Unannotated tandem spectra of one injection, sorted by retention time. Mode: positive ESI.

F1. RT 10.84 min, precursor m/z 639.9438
177.110 [100]
133.085 [95]
144.076 [77]
166.086 [69]
333.186 [58]
421.242 [49]
221.139 [45]
485.345 [35]
419.224 [32]
515.359 [32]

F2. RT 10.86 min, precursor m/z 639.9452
133.085 [100]
144.074 [97]
177.110 [92]
188.100 [44]
421.236 [37]
166.089 [32]
134.086 [29]
613.342 [27]
333.186 [26]
378.217 [25]

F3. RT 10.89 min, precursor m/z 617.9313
615.443 [100]
133.085 [47]
177.111 [37]
144.075 [31]
166.088 [28]
333.190 [15]
377.209 [15]
221.136 [15]
613.339 [10]
471.330 [9]

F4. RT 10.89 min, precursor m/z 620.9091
620.909 [100]
177.109 [8]
166.088 [8]
377.209 [6]
133.085 [5]
134.085 [4]
617.456 [3]
331.164 [3]
421.237 [3]
144.076 [3]

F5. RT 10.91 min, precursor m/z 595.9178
133.085 [100]
177.109 [88]
144.076 [62]
166.086 [52]
155.099 [38]
221.135 [35]
569.306 [32]
471.327 [31]
333.182 [26]
178.110 [22]

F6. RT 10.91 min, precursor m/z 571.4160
571.416 [100]
287.145 [3]

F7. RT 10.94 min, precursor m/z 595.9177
133.085 [100]
144.076 [87]
421.238 [48]
166.088 [42]
177.110 [42]
377.209 [41]
391.191 [33]
569.326 [28]
333.181 [26]
289.161 [25]

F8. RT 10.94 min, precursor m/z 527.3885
527.388 [100]

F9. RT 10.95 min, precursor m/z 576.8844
576.883 [100]
144.077 [11]
177.110 [9]
133.084 [8]
333.187 [5]
166.092 [5]
188.098 [5]
421.236 [5]

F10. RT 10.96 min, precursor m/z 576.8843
576.885 [100]
166.091 [14]
133.084 [10]
177.110 [8]
188.101 [7]
290.167 [6]

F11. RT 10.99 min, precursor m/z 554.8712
554.871 [100]
133.084 [12]
144.074 [9]
165.052 [9]
166.088 [8]
188.105 [7]
377.209 [5]

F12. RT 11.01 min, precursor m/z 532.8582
532.859 [100]
133.084 [14]
177.108 [12]
333.184 [9]
144.076 [7]
526.295 [6]
525.288 [6]
215.125 [6]
377.213 [5]

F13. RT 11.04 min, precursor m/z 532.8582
532.856 [100]
133.084 [20]
525.291 [11]
188.099 [10]
377.218 [8]

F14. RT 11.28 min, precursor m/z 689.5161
689.517 [100]
687.502 [1]

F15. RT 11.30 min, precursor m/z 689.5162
689.516 [100]
687.496 [1]

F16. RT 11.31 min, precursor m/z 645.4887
645.489 [100]

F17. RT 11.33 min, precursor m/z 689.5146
689.513 [100]

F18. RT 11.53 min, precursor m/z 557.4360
557.437 [100]
555.420 [75]

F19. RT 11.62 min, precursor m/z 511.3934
511.393 [100]

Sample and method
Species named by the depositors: Homo sapiens
Instrument: maXis
Sample: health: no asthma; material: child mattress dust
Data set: Mattress Dust
